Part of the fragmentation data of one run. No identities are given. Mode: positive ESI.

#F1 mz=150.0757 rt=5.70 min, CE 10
[150.076:58]
[146.104:4]
[114.048:13]
[112.051:100]

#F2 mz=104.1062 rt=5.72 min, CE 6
[104.106:100]
[102.126:49]
[102.091:11]
[102.053:11]
[100.074:7]

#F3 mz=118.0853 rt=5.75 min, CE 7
[118.144:5]
[118.086:100]

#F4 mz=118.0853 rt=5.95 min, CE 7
[118.085:100]
[113.101:1]

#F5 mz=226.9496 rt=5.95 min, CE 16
[225.127:24]
[224.135:49]
[222.164:15]
[221.020:62]
[178.018:11]
[176.025:15]
[166.083:75]
[165.137:42]
[164.927:33]
[158.992:8]
[158.961:100]
[158.124:49]
[155.143:19]
[142.084:63]
[138.023:18]
[134.996:29]
[104.989:20]

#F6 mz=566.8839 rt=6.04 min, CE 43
[563.364:5]
[238.107:6]
[226.949:12]
[207.003:5]
[159.965:9]
[158.963:100]
[130.133:5]
[127.084:5]
[115.084:4]
[113.105:9]

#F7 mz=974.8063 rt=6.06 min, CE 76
[322.881:6]
[226.949:100]
[159.965:5]
[158.962:88]

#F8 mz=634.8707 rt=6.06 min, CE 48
[620.355:6]
[619.439:6]
[617.368:4]
[616.387:5]
[599.352:4]
[561.832:5]
[226.950:14]
[207.001:4]
[203.085:5]
[203.045:5]
[199.187:5]
[160.970:5]
[159.966:4]
[158.962:100]
[131.115:6]
[115.085:10]
[114.108:5]
[113.106:10]

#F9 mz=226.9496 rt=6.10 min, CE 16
[225.127:68]
[221.018:55]
[186.226:18]
[174.044:18]
[168.109:40]
[164.927:100]
[160.172:12]
[158.966:6]
[128.043:37]
[124.074:14]
[120.077:53]
[100.112:47]

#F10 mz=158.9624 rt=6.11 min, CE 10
[156.147:5]
[156.036:77]
[139.109:39]
[120.083:29]
[118.066:28]
[117.050:48]
[116.047:100]
[114.096:60]
[112.074:30]
[111.041:47]

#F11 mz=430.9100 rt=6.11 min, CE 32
[425.365:6]
[419.276:5]
[406.235:6]
[403.243:6]
[398.217:9]
[395.358:6]
[389.178:5]
[321.329:5]
[308.167:7]
[307.131:5]
[306.129:6]
[304.105:6]
[281.156:6]
[266.103:9]
[265.120:9]
[248.026:6]
[238.108:5]
[221.019:6]
[201.085:6]
[186.910:7]
[181.132:6]
[164.994:7]
[160.968:7]
[158.962:100]
[146.998:5]
[127.079:5]
[114.109:6]
[113.108:8]

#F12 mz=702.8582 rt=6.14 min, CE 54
[266.099:5]
[239.026:4]
[238.108:5]
[226.949:30]
[202.090:5]
[201.169:5]
[173.174:6]
[158.962:100]
[130.131:8]
[127.084:9]

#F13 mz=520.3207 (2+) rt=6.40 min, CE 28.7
[528.337:8]
[526.420:14]
[523.369:11]
[522.331:12]
[520.320:100]
[517.275:11]
[511.372:22]
[508.321:17]
[506.275:13]
[505.274:22]
[502.309:12]
[322.883:10]
[281.150:12]
[266.104:18]
[254.897:44]
[238.108:15]
[186.909:25]
[176.063:9]
[169.095:8]
[158.127:11]
[156.147:23]
[143.080:11]
[141.100:8]
[140.117:9]
[130.132:43]
[129.101:8]
[115.085:28]
[113.106:50]

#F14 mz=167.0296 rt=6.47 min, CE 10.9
[164.928:100]
[162.110:7]
[158.061:9]
[125.093:8]
[113.106:6]

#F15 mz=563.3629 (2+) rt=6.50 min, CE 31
[569.858:9]
[568.432:10]
[566.414:10]
[565.375:10]
[563.363:100]
[560.313:11]
[559.282:9]
[555.416:10]
[554.417:20]
[552.363:9]
[551.365:21]
[549.319:12]
[548.317:34]
[547.286:10]
[545.351:12]
[281.149:12]
[266.103:15]
[254.897:14]
[238.109:12]
[226.949:37]
[158.962:44]
[156.147:26]
[143.081:11]
[141.100:14]
[130.132:59]
[129.101:9]
[115.085:25]
[113.106:49]

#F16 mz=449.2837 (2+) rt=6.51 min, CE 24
[462.232:15]
[455.385:14]
[454.353:12]
[452.336:10]
[451.301:9]
[449.283:100]
[447.182:9]
[446.238:14]
[445.205:12]
[441.342:13]
[440.339:47]
[437.287:15]
[436.253:12]
[328.848:12]
[307.164:7]
[281.150:12]
[266.103:14]
[254.897:25]
[238.108:31]
[186.910:22]
[158.126:11]
[156.147:15]
[143.080:15]
[141.101:11]
[130.132:36]
[129.101:10]
[115.085:35]
[113.106:48]

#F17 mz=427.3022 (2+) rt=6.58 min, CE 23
[436.253:27]
[435.232:22]
[434.238:73]
[433.205:41]
[432.192:14]
[431.189:58]
[423.236:13]
[422.240:33]
[422.209:17]
[421.207:57]
[420.260:13]
[420.192:23]
[419.191:100]
[417.211:27]
[401.179:14]
[281.150:24]
[266.103:34]
[254.896:22]
[238.107:27]
[162.048:15]
[158.962:27]
[158.126:13]
[155.079:14]
[143.080:13]
[141.100:16]
[130.132:24]
[115.085:15]
[113.106:16]

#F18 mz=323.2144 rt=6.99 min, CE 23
[321.160:7]
[320.159:36]
[302.148:9]
[279.134:5]
[164.929:5]
[163.114:6]
[162.110:100]
[135.008:5]
[103.037:8]

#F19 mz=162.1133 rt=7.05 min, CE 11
[162.112:100]
[103.093:1]
[103.038:27]
[102.090:6]

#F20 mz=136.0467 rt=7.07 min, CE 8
[133.078:7]
[132.075:100]

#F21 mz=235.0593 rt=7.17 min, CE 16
[235.058:19]
[230.157:19]
[229.153:100]
[143.089:4]
[142.085:34]
[124.076:7]
[114.101:4]
[114.052:11]

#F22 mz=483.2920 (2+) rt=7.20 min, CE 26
[493.275:27]
[491.294:22]
[490.228:33]
[477.278:28]
[476.247:37]
[474.229:25]
[466.281:28]
[465.280:52]
[464.249:25]
[321.144:24]
[309.144:26]
[281.149:43]
[266.104:85]
[238.109:79]
[198.122:25]
[186.122:25]
[184.142:28]
[164.929:37]
[158.127:28]
[157.094:21]
[155.079:24]
[143.080:100]
[141.101:42]
[140.116:21]
[130.132:60]
[129.101:24]
[115.085:79]
[113.106:72]

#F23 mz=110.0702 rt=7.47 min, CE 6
[110.070:100]
[107.069:1]

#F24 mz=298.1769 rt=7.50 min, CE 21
[281.151:9]
[280.118:4]
[263.082:4]
[262.089:9]
[261.085:100]
[238.107:11]
[202.088:4]
[176.072:6]
[157.132:12]
[143.116:5]
[104.106:5]
[100.074:13]

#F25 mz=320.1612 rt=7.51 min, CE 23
[320.161:7]
[263.083:5]
[262.088:10]
[261.086:100]
[157.132:9]
[113.107:4]

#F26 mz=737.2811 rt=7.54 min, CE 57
[263.083:5]
[262.090:8]
[261.086:100]
[239.104:9]

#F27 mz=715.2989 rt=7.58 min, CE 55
[240.107:7]
[239.104:100]
[131.116:4]

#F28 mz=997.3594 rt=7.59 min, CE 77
[283.067:5]
[262.089:8]
[261.086:100]

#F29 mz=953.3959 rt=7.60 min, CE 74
[241.103:4]
[240.107:10]
[239.104:100]
[131.116:5]

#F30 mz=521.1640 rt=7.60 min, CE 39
[285.064:6]
[284.070:7]
[283.068:100]
[277.057:22]
[266.104:6]
[262.084:6]
[261.085:29]
[239.104:6]

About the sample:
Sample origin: Homo sapiens
Instrument: Agilent 6550 QTOF
Run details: method: HILIC positive mode; material: follicular fluid; clinical group: unexplained infertility; fertility status: UI; sample source: Follicular fluid
Title: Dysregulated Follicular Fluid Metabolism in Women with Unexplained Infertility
